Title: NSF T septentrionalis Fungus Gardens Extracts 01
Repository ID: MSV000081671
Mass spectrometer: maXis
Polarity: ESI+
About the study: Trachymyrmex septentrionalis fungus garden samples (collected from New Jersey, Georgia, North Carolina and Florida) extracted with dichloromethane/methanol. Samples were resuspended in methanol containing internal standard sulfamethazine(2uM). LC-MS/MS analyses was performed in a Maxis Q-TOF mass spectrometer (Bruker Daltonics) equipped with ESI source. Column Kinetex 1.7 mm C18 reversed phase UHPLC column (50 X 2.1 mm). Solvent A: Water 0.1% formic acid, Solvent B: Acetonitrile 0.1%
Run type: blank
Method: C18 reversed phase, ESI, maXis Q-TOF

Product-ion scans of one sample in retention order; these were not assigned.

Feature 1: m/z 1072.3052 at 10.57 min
high, over 30%: m/z 355.0690 / 371.0999 / 429.0876
mid, 5 to 30%: m/z 281.0494 / 285.0148 / 299.0601 / 300.0640 / 301.0678 / 341.0174 / 356.0689 / 357.0691 / 359.0297 / 360.0327 / 372.1009 / 373.0952 / 430.0868 / 431.0911 / 445.1227

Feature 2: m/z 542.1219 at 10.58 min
high, over 30%: m/z 301.0611 / 542.1223
mid, 5 to 30%: m/z 240.0949 / 282.0525 / 283.0453 / 284.0468 / 299.0600 / 300.0619 / 302.0610 / 303.0582 / 329.9632 / 344.9820 / 345.9758 / 346.9780 / 347.9776 / 361.0230 / 418.0301
low, up to 5%: m/z 285.0278

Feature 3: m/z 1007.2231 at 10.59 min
high, over 30%: m/z 355.0729 / 357.0639 / 358.0706 / 430.0823 / 432.0936 / 1005.2180 / 1007.2239
mid, 5 to 30%: m/z 287.0015 / 299.0571 / 302.0679 / 356.0651 / 359.0347 / 362.0259 / 364.0379 / 373.0983 / 429.0965 / 431.0760 / 433.0822

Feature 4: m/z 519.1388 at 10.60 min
high, over 30%: m/z 281.0519 / 299.0591
mid, 5 to 30%: m/z 225.0425 / 239.0946 / 265.0293 / 282.0565 / 283.0300 / 284.0311 / 285.0235 / 300.0600 / 301.0667 / 302.0643 / 326.9659 / 327.9612 / 341.0114 / 344.9742 / 345.9745 / 359.0286

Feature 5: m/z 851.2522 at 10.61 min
high, over 30%: m/z 355.0688 / 808.0004
mid, 5 to 30%: m/z 223.0618 / 225.0472 / 299.0616 / 301.0594 / 341.0174 / 356.0732 / 359.0269 / 360.0280 / 361.0251 / 371.1016 / 373.0835 / 429.0891 / 430.0884 / 675.9866 / 809.0079
low, up to 5%: m/z 357.0811

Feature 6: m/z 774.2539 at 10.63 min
high, over 30%: m/z 299.0631 / 355.0707 / 359.0292 / 693.9915
mid, 5 to 30%: m/z 223.0627 / 266.9985 / 281.0511 / 285.0132 / 286.0121 / 300.0629 / 341.0168 / 343.0161 / 356.0705 / 357.0650 / 361.0231 / 371.0993 / 373.0775 / 429.0893

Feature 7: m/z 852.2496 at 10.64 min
high, over 30%: m/z 299.0613 / 355.0686 / 808.0040
mid, 5 to 30%: m/z 223.0637 / 225.0400 / 239.0927 / 281.0501 / 301.0617 / 356.0669 / 357.0731 / 359.0295 / 360.0343 / 373.0974 / 415.0298 / 429.0883 / 430.0931 / 431.0902 / 809.0025

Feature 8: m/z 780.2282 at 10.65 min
high, over 30%: m/z 299.0619 / 355.0695 / 356.0749 / 357.0653 / 360.0267 / 693.9930
mid, 5 to 30%: m/z 223.0630 / 223.0812 / 225.0436 / 268.9859 / 285.0086 / 298.0847 / 358.0685 / 359.0307 / 361.0292 / 371.1058 / 373.0760 / 696.0051

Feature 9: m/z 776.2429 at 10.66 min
high, over 30%: m/z 355.0707 / 356.0673 / 359.0290 / 693.9908
mid, 5 to 30%: m/z 223.0631 / 224.0648 / 225.0412 / 281.0536 / 282.0504 / 285.0110 / 299.0615 / 300.0614 / 360.0325 / 361.0228 / 371.1062 / 373.0875 / 429.0916 / 430.0952

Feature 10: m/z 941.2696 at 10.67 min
high, over 30%: m/z 355.0711
mid, 5 to 30%: m/z 233.1688 / 281.0497 / 284.9932 / 300.0648 / 341.0184 / 356.0638 / 357.0664 / 371.0994 / 372.1045 / 373.0783 / 409.2634 / 429.0863 / 430.0867 / 445.1264 / 476.9623 / 635.1451 / 683.0072

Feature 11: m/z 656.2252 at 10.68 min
high, over 30%: m/z 237.0788
mid, 5 to 30%: m/z 238.0815 / 239.0774 / 311.0976
low, up to 5%: m/z 223.0639

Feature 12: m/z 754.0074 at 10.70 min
high, over 30%: m/z 711.9566 / 713.9464
mid, 5 to 30%: m/z 296.1856 / 304.0319 / 336.9160 / 393.2988 / 432.2700 / 440.9958 / 442.7986 / 489.0171 / 507.0179 / 509.2159 / 559.9261 / 587.3198 / 613.4171 / 676.0217 / 712.9589 / 714.9739

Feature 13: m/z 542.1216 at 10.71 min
high, over 30%: m/z 283.0574 / 301.0582 / 302.0558 / 542.1193
mid, 5 to 30%: m/z 217.1075 / 240.1280 / 241.0910 / 284.0543 / 285.0426 / 299.0629 / 299.3181 / 300.0599 / 330.8534 / 331.9618 / 366.0038 / 415.0412 / 419.0761 / 436.8574

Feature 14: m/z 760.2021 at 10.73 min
high, over 30%: m/z 299.0594 / 355.0696 / 356.0693
mid, 5 to 30%: m/z 223.0618 / 224.0602 / 225.0498 / 227.0227 / 245.8992 / 281.0483 / 285.0320 / 287.0100 / 297.0848 / 300.0666 / 303.0169 / 357.0689 / 359.0293 / 371.0987 / 429.0938

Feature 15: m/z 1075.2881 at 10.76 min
high, over 30%: m/z 285.0086 / 299.0599 / 355.0695 / 356.0674 / 371.1010 / 372.1020 / 429.0909
mid, 5 to 30%: m/z 281.0493 / 297.0816 / 298.0855 / 300.0768 / 341.0187 / 357.0689 / 358.0623 / 359.0320 / 373.0961 / 430.0856 / 445.1236

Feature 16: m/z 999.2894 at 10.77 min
high, over 30%: m/z 355.0699 / 357.0667 / 371.1036 / 429.0863
mid, 5 to 30%: m/z 223.0656 / 281.0490 / 285.0060 / 297.0812 / 299.0607 / 300.0630 / 341.0143 / 356.0689 / 359.0281 / 360.0292 / 361.0242 / 372.1031 / 373.0963 / 430.0884

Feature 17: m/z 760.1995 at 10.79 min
high, over 30%: m/z 223.0635 / 299.0612 / 355.0697
mid, 5 to 30%: m/z 225.0454 / 227.0226 / 266.9995 / 281.0514 / 285.0070 / 300.0584 / 301.0596 / 341.0164 / 356.0696 / 357.0688 / 359.0260 / 371.0961 / 429.0915
low, up to 5%: m/z 373.0860 / 430.0891

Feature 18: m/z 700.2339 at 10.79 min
high, over 30%: m/z 299.0606 / 355.0682 / 359.0273
mid, 5 to 30%: m/z 223.0633 / 225.0439 / 267.0012 / 281.0509 / 285.0103 / 297.0835 / 300.0616 / 303.0226 / 341.0148 / 356.0708 / 357.0629 / 360.0294 / 371.0970 / 373.0810 / 429.0905

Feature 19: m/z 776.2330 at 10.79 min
high, over 30%: m/z 285.0105 / 355.0690 / 356.0714 / 359.0301 / 693.9863
mid, 5 to 30%: m/z 223.0636 / 225.0458 / 239.0966 / 240.0982 / 281.0461 / 299.0691 / 341.0193 / 357.0706 / 371.0963 / 418.9912 / 475.0139 / 476.0052 / 476.9946

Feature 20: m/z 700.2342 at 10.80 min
high, over 30%: m/z 299.0619 / 355.0692 / 359.0278
mid, 5 to 30%: m/z 223.0644 / 225.0428 / 266.9993 / 281.0514 / 285.0094 / 300.0624 / 341.0162 / 356.0698 / 357.0690 / 360.0265 / 361.0248 / 371.1017 / 373.0797 / 429.0868 / 430.0880

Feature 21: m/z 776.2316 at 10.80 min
high, over 30%: m/z 299.0615 / 341.0199 / 355.0684 / 356.0726 / 359.0249 / 693.9905
mid, 5 to 30%: m/z 225.0395 / 229.0203 / 268.9783 / 344.9736 / 360.0421 / 415.0389 / 429.0933 / 460.9508 / 461.9544 / 475.0076 / 475.9945 / 695.0035

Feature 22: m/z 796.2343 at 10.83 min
high, over 30%: m/z 237.0783 / 238.0806 / 239.0776 / 299.0611 / 300.0612 / 301.0598 / 355.0685 / 356.0694 / 357.0672 / 358.0667 / 359.0291 / 360.0278 / 361.0265
mid, 5 to 30%: m/z 223.0621 / 302.0591 / 343.0145 / 417.0348 / 431.0918

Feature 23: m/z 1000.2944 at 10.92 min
high, over 30%: m/z 355.0685 / 356.0672 / 429.0923
mid, 5 to 30%: m/z 281.0515 / 283.0393 / 299.0572 / 357.0656 / 359.0272 / 360.0338 / 371.1034 / 371.1245 / 373.0889 / 430.0956 / 431.0915 / 447.1003 / 450.1341 / 668.9459 / 683.0219

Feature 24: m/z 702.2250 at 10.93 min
high, over 30%: m/z 224.0674 / 225.0388 / 237.0827 / 285.0113 / 286.0107 / 299.0667 / 300.0592 / 341.0157 / 355.0710 / 356.0657 / 359.0307
mid, 5 to 30%: m/z 223.0661 / 326.9542 / 342.0278 / 357.0756 / 373.0804 / 429.0826 / 543.4679

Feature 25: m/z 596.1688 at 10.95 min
high, over 30%: m/z 239.0942 / 285.0069 / 299.0602 / 300.0616 / 355.0684
mid, 5 to 30%: m/z 221.0862 / 225.0493 / 266.9995 / 268.9768 / 281.0517 / 287.0023 / 303.0251 / 356.0754 / 357.0692 / 400.9911 / 415.0406 / 418.9968 / 419.9837

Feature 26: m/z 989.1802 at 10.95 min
high, over 30%: m/z 929.2249 / 930.2227 / 931.2269 / 932.2247
mid, 5 to 30%: m/z 933.2263 / 934.2188
low, up to 5%: m/z 293.1121 / 300.0781 / 355.0673 / 356.0953 / 371.0975 / 541.1089 / 542.1222 / 595.9485 / 907.0250 / 929.3140 / 931.8378 / 933.3973

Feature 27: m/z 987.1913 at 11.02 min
high, over 30%: m/z 299.0677 / 355.0636 / 356.0691 / 415.0377 / 549.0198 / 929.2245 / 930.2200 / 931.2180
mid, 5 to 30%: m/z 223.0620 / 285.0051 / 371.0972 / 420.9809 / 478.0038 / 489.0584 / 492.0544 / 551.0187 / 932.2258 / 933.2451

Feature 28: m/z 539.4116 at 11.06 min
high, over 30%: m/z 175.0170 / 282.2790 / 283.0450 / 299.0612 / 537.4432
mid, 5 to 30%: m/z 187.0804 / 189.0196 / 223.0640 / 266.9968 / 280.0988 / 281.0623 / 282.3367 / 300.0635 / 314.1236 / 359.0388 / 384.2026 / 523.4526 / 537.2516

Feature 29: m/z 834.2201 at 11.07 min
high, over 30%: m/z 285.0103 / 299.0589 / 355.0688 / 359.0284
mid, 5 to 30%: m/z 223.0631 / 225.0516 / 300.0546 / 341.0160 / 356.0733 / 357.0698 / 372.0977 / 373.0742 / 429.0866 / 431.0780 / 446.1239 / 694.9910 / 808.0017 / 817.0040

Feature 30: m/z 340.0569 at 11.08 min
high, over 30%: m/z 340.0572
mid, 5 to 30%: m/z 182.0969 / 197.0443 / 239.0562 / 246.2464 / 256.2589 / 257.1994 / 284.1013 / 291.9826

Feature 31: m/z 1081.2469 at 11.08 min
high, over 30%: m/z 299.0707 / 355.0688 / 357.0676 / 1079.2412 / 1081.2477
mid, 5 to 30%: m/z 223.0661 / 297.0801 / 301.0454 / 307.0150 / 358.0729 / 358.0976 / 372.0929 / 374.0763 / 431.0825 / 432.0787 / 445.1082 / 445.1335 / 507.1148

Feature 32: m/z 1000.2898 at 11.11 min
high, over 30%: m/z 355.0678 / 356.0761 / 371.0972 / 429.0886
mid, 5 to 30%: m/z 226.0434 / 281.0495 / 299.0601 / 341.0110 / 357.0695 / 359.0296 / 360.0349 / 372.1061 / 373.0993 / 374.1001 / 400.9840 / 415.0315 / 415.3578 / 431.0878

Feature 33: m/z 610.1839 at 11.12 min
high, over 30%: m/z 239.0962 / 299.0596 / 355.0706 / 356.0723
mid, 5 to 30%: m/z 188.0219 / 221.0821 / 281.0540 / 285.0046 / 300.0585 / 311.2803 / 346.0019 / 355.0217 / 359.0284 / 400.9788 / 403.9912 / 415.0303 / 418.9891 / 485.9352

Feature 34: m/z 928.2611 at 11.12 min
high, over 30%: m/z 355.0713 / 356.0670 / 359.0294 / 371.0998 / 372.1016 / 429.0876 / 430.0881
mid, 5 to 30%: m/z 223.0697 / 239.0951 / 285.0068 / 299.0595 / 341.0144 / 342.0206 / 358.0694 / 360.0344 / 361.0277 / 373.0793 / 924.0068

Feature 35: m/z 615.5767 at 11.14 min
high, over 30%: m/z 239.0946 / 240.0970 / 241.0910 / 285.0086 / 286.0096 / 287.0070 / 299.0600 / 300.0619 / 301.0593 / 355.0697 / 356.0707 / 357.0654 / 358.0692 / 420.9922
mid, 5 to 30%: m/z 267.9997 / 268.9986 / 421.9925 / 615.5681

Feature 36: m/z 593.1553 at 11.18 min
high, over 30%: m/z 285.0093 / 299.0653 / 310.3176
mid, 5 to 30%: m/z 223.0591 / 267.0058 / 267.0857 / 282.2784 / 286.0059 / 287.0105 / 301.1407 / 311.3084 / 327.3535 / 345.9701 / 355.0650 / 359.0245 / 415.0977 / 539.4156 / 590.4391

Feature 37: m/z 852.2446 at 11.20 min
high, over 30%: m/z 807.9988 / 809.0110
mid, 5 to 30%: m/z 285.0056 / 299.0571 / 341.0098 / 355.0732 / 355.1067 / 357.0551 / 359.0252 / 361.0236 / 429.0895 / 431.0936 / 432.0897 / 545.9595 / 625.0184 / 676.9778 / 717.4874 / 768.3021

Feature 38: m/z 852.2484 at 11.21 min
high, over 30%: m/z 355.0676 / 808.0022
mid, 5 to 30%: m/z 192.0330 / 223.0680 / 225.0421 / 239.0918 / 299.0628 / 300.0690 / 342.0126 / 356.0731 / 357.0656 / 359.0250 / 371.0947 / 373.0848 / 374.1097 / 430.0871 / 627.0107 / 809.0163

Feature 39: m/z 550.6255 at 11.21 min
high, over 30%: m/z 550.6233
mid, 5 to 30%: m/z 223.0634 / 279.1039 / 329.0922 / 341.9399 / 355.0681 / 355.0984 / 357.2149 / 371.1746 / 371.2208 / 422.4622 / 433.7107 / 445.1139 / 465.9892 / 501.2978 / 547.3883 / 547.9530 / 548.3541

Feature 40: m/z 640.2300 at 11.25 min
high, over 30%: m/z 237.0791
mid, 5 to 30%: m/z 223.0708 / 225.0440 / 238.0864 / 239.0779 / 240.0886 / 244.0466 / 283.2893 / 303.1214 / 311.0930 / 313.0849 / 369.1086 / 381.1882 / 407.2983 / 447.3081 / 450.3093 / 519.4584 / 571.1204

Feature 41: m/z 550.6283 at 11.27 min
high, over 30%: m/z 550.6245
mid, 5 to 30%: m/z 185.0770 / 223.0606 / 223.0889 / 227.0256 / 231.1198 / 245.1428 / 285.0051 / 299.9242 / 303.0201 / 313.2766 / 332.9771 / 359.0241 / 371.2176 / 378.9951 / 411.9270 / 471.9492 / 489.2066

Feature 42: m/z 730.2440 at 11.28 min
high, over 30%: m/z 237.0790
mid, 5 to 30%: m/z 223.0651 / 238.0792 / 239.0766 / 311.0981
low, up to 5%: m/z 299.0600 / 312.0999

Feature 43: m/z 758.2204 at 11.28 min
high, over 30%: m/z 299.0620 / 355.0677 / 359.0269 / 415.0370
mid, 5 to 30%: m/z 221.0817 / 225.0437 / 239.0953 / 281.0534 / 285.0105 / 300.0592 / 341.0152 / 356.0710 / 357.0739 / 361.0324 / 362.0278 / 400.9809 / 416.0350 / 429.0923

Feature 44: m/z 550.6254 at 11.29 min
high, over 30%: m/z 269.1021 / 355.0672 / 550.6285
mid, 5 to 30%: m/z 224.9969 / 241.0379 / 289.0348 / 305.1375 / 363.0832 / 365.1473 / 367.4526 / 371.2206 / 424.9077 / 433.8956 / 513.3907 / 520.9763 / 545.9524 / 547.3535 / 548.9474

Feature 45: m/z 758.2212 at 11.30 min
high, over 30%: m/z 239.0936 / 299.0627 / 355.0685 / 359.0285 / 415.0363
mid, 5 to 30%: m/z 221.0846 / 225.0438 / 281.0518 / 285.0070 / 300.0649 / 341.0188 / 342.0187 / 357.0682 / 360.0258 / 361.0182 / 416.0364 / 417.0338 / 429.0907

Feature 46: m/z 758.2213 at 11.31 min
high, over 30%: m/z 281.0496 / 299.0615 / 355.0706 / 359.0273 / 415.0351
mid, 5 to 30%: m/z 221.0811 / 225.0428 / 239.0953 / 285.0104 / 300.0623 / 301.0585 / 341.0167 / 342.0178 / 360.0304 / 361.0244 / 416.0343 / 429.0894 / 503.1047

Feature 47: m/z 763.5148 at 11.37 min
high, over 30%: m/z 239.0937 / 281.0486 / 299.0613 / 300.0596 / 301.0585 / 343.0196 / 357.0677 / 359.0261 / 360.0278 / 361.0258 / 415.0356 / 416.0350 / 417.0334 / 431.0875
mid, 5 to 30%: m/z 226.0400 / 282.0479 / 283.0473 / 355.0729

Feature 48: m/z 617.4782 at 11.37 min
high, over 30%: m/z 559.5159
mid, 5 to 30%: m/z 223.0730 / 241.0914 / 264.9534 / 268.9875 / 287.0043 / 301.0573 / 305.0426 / 363.2265 / 404.9750 / 461.4601 / 545.4774 / 560.5190 / 561.5132 / 569.2682 / 615.5635
low, up to 5%: m/z 405.9950 / 515.8909

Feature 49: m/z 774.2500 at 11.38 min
high, over 30%: m/z 299.0627 / 355.0699 / 356.0689
mid, 5 to 30%: m/z 223.0730 / 225.0444 / 266.9967 / 281.0534 / 285.0102 / 297.0812 / 301.0573 / 341.0174 / 357.0691 / 359.0279 / 360.0275 / 371.1026 / 373.0777 / 429.0872 / 430.0833

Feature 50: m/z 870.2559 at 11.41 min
high, over 30%: m/z 237.0788 / 239.0747 / 299.0592 / 355.0691 / 356.0699 / 357.0666 / 358.0676
mid, 5 to 30%: m/z 238.0801 / 300.0632 / 301.0621 / 359.0264 / 360.0262 / 361.0276 / 371.1044 / 372.1039 / 373.0978 / 429.0864 / 431.0895

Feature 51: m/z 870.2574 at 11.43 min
high, over 30%: m/z 237.0792 / 239.0758 / 299.0624 / 301.0590 / 355.0703 / 356.0701 / 357.0674 / 358.0688 / 359.0310 / 361.0269
mid, 5 to 30%: m/z 238.0786 / 285.0092 / 300.0610 / 360.0303 / 373.0951 / 429.0878 / 430.0871 / 431.0846

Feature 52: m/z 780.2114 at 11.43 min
high, over 30%: m/z 285.0053 / 286.0090 / 287.0083 / 299.0619 / 300.0599 / 301.0575 / 343.0209 / 355.0722 / 356.0719 / 357.0659 / 358.0667 / 359.0313 / 360.0247 / 361.0280 / 431.0905
mid, 5 to 30%: m/z 303.0202 / 373.0737 / 780.2098

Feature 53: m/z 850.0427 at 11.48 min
high, over 30%: m/z 808.0032
mid, 5 to 30%: m/z 239.0920 / 242.8973 / 266.9979 / 289.9764 / 299.0569 / 341.0132 / 355.0706 / 357.0714 / 359.0231 / 373.0770 / 375.0664 / 405.0274 / 429.1096 / 642.9302 / 649.0163 / 695.9678 / 809.0158

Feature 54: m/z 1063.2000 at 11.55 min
high, over 30%: m/z 1003.2465 / 1004.2449 / 1005.2463 / 1006.2354
mid, 5 to 30%: m/z 1007.2407 / 1008.2491
low, up to 5%: m/z 417.0226 / 583.1015 / 757.0116 / 833.0456 / 1003.4242 / 1007.3578 / 1009.2490 / 1020.0857 / 1060.3429

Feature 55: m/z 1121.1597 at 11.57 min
high, over 30%: m/z 1003.2419 / 1004.2461 / 1005.2305 / 1006.2381
mid, 5 to 30%: m/z 419.0051 / 793.8351 / 1007.2473 / 1008.2404 / 1009.2379
low, up to 5%: m/z 296.0845 / 747.3854 / 1004.7037 / 1007.0010 / 1008.2958 / 1009.1284 / 1024.9478 / 1118.1863

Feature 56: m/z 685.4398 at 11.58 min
high, over 30%: m/z 685.4395
mid, 5 to 30%: m/z 225.0393 / 282.2853 / 299.1223 / 347.2646 / 355.0717 / 357.0645 / 359.0261 / 384.0754 / 459.0230 / 587.1781 / 587.4490 / 615.5086 / 616.5180 / 628.9752 / 649.4144 / 670.9644 / 681.4473

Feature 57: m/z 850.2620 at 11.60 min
high, over 30%: m/z 299.0626 / 355.0699 / 356.0728 / 359.0285 / 429.0851 / 807.9968 / 809.0133
mid, 5 to 30%: m/z 223.0200 / 285.0161 / 341.0201 / 357.0750 / 358.0681 / 360.0424 / 361.0221 / 373.1075 / 432.0930 / 569.3535 / 603.4871

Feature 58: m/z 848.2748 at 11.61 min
high, over 30%: m/z 285.0125 / 299.0583 / 355.0682 / 359.0263 / 429.0938 / 807.9957
mid, 5 to 30%: m/z 225.0652 / 297.0873 / 303.0236 / 341.0136 / 356.0697 / 357.0630 / 360.0331 / 371.1015 / 373.0923 / 374.0844 / 431.0954 / 445.1102

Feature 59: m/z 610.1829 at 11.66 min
high, over 30%: m/z 239.0930 / 285.0117 / 299.0606 / 355.0705
mid, 5 to 30%: m/z 221.0919 / 225.0405 / 266.9984 / 268.9820 / 281.0473 / 286.0075 / 301.0590 / 303.0258 / 356.0708 / 357.0735 / 373.0785 / 400.9854 / 418.9956 / 419.9893

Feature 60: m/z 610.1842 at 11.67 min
high, over 30%: m/z 239.0946 / 285.0108 / 299.0617 / 355.0732 / 356.0692 / 357.0671 / 400.9843 / 415.0412 / 418.9987
mid, 5 to 30%: m/z 221.0842 / 281.0548 / 300.0638 / 304.0164 / 326.9641 / 327.9708 / 373.1161 / 401.9878 / 402.9761

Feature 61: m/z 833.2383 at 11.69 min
high, over 30%: m/z 239.0972 / 355.0703 / 357.0757 / 359.0258
mid, 5 to 30%: m/z 221.0904 / 225.0424 / 266.9970 / 267.9901 / 299.0766 / 300.0645 / 301.0576 / 342.9937 / 356.0738 / 373.0827 / 415.0372 / 416.0412 / 429.0858 / 808.0031

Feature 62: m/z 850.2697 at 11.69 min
high, over 30%: m/z 299.0618 / 355.0677 / 357.0583 / 807.9960
mid, 5 to 30%: m/z 223.0608 / 240.0930 / 266.8401 / 268.9716 / 285.0029 / 300.0507 / 356.0824 / 359.0265 / 372.1115 / 429.0968 / 430.0828 / 513.1346 / 809.0023 / 810.0163

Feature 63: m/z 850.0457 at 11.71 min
high, over 30%: m/z 299.0613 / 355.0695 / 808.0004
mid, 5 to 30%: m/z 198.8609 / 255.0057 / 281.0452 / 285.0074 / 300.0531 / 341.0132 / 356.0716 / 357.0729 / 357.2038 / 359.0280 / 372.1122 / 373.1006 / 430.0830 / 503.1040 / 791.2792

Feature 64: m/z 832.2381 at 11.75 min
high, over 30%: m/z 355.0705 / 415.0430
mid, 5 to 30%: m/z 221.0850 / 223.0650 / 225.0435 / 239.0952 / 281.0511 / 285.0114 / 299.0626 / 300.0645 / 341.0126 / 356.0669 / 357.0730 / 359.0254 / 360.0255 / 361.0284 / 429.0857 / 431.0869

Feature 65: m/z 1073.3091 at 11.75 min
high, over 30%: m/z 355.0688 / 356.0659 / 359.0303 / 360.0306 / 371.1022 / 373.0984 / 429.0870 / 430.0901 / 445.1181
mid, 5 to 30%: m/z 285.0147 / 299.0648 / 301.0623 / 357.0641 / 358.0735 / 372.0962 / 431.0846 / 432.0717 / 446.1154

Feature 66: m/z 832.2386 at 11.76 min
high, over 30%: m/z 239.0956 / 299.0639 / 355.0692 / 359.0244 / 429.0833
mid, 5 to 30%: m/z 221.0831 / 222.0784 / 225.0423 / 281.0491 / 284.0364 / 341.0185 / 356.0735 / 357.0648 / 400.9893 / 415.0343 / 416.0343 / 417.0342 / 489.0502

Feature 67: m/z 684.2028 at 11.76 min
high, over 30%: m/z 341.0189 / 355.0685 / 359.0278
mid, 5 to 30%: m/z 221.0827 / 225.0450 / 227.0208 / 239.0915 / 240.0943 / 266.9954 / 281.0497 / 299.0603 / 343.0048 / 357.0703 / 360.0356 / 361.0406 / 429.0847 / 430.0842 / 474.9983

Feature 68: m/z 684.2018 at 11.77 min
high, over 30%: m/z 225.0441 / 239.0942 / 341.0184 / 355.0691 / 359.0276 / 360.0283 / 429.0879
mid, 5 to 30%: m/z 221.0826 / 281.0496 / 285.0083 / 299.0623 / 342.0155 / 343.0135 / 356.0722 / 361.0254 / 418.9971 / 430.0853 / 475.0060

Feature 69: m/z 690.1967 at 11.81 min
high, over 30%: m/z 343.0161 / 356.0706 / 357.0670 / 359.0283 / 360.0286 / 361.0257 / 362.0274
mid, 5 to 30%: m/z 225.0438 / 239.0938 / 240.0975 / 241.0919 / 285.0106 / 344.0140 / 355.0687 / 358.0682 / 363.0240 / 431.0851 / 432.0877

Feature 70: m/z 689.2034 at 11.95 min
high, over 30%: m/z 225.0439 / 341.0179 / 342.0139 / 343.0193 / 355.0655 / 356.0675 / 357.0755 / 359.0244 / 360.0272 / 361.0284 / 362.0286 / 402.9870 / 431.0794
mid, 5 to 30%: m/z 227.0355 / 239.1025 / 240.0975 / 285.0094 / 358.0679

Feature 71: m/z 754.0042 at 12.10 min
high, over 30%: m/z 711.9595
mid, 5 to 30%: m/z 198.8630 / 225.0157 / 226.9471 / 279.8993 / 284.8034 / 310.1458 / 316.8684 / 449.9132 / 452.1472 / 456.7060 / 493.8411 / 558.7427 / 603.4878 / 683.3184 / 693.8470 / 712.9863 / 713.9540

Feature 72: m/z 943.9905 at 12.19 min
high, over 30%: m/z 943.9929
mid, 5 to 30%: m/z 193.1922 / 297.8388 / 315.7781 / 409.0606 / 432.8372 / 440.7794 / 578.9972 / 615.2076 / 663.7899 / 682.5291 / 682.6406 / 755.9579 / 756.6449 / 772.0297 / 775.4266 / 841.4631 / 876.8600

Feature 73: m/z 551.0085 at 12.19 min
high, over 30%: m/z 166.9351 / 252.9024 / 359.1078 / 375.9870 / 388.8631 / 396.4604 / 397.9335 / 414.0056 / 416.9697 / 453.9512 / 453.9990 / 481.4956 / 497.4694 / 507.8842 / 509.9846 / 522.8712 / 545.9608 / 548.2064

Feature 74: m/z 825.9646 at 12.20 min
high, over 30%: m/z 825.9667
mid, 5 to 30%: m/z 288.9327 / 386.9596 / 412.0482 / 642.9235 / 658.2699 / 769.9796 / 822.0125 / 824.0288
low, up to 5%: m/z 316.1837 / 357.8020 / 367.0108 / 498.6529 / 514.0077 / 629.8369 / 790.9579 / 809.8842 / 823.0031
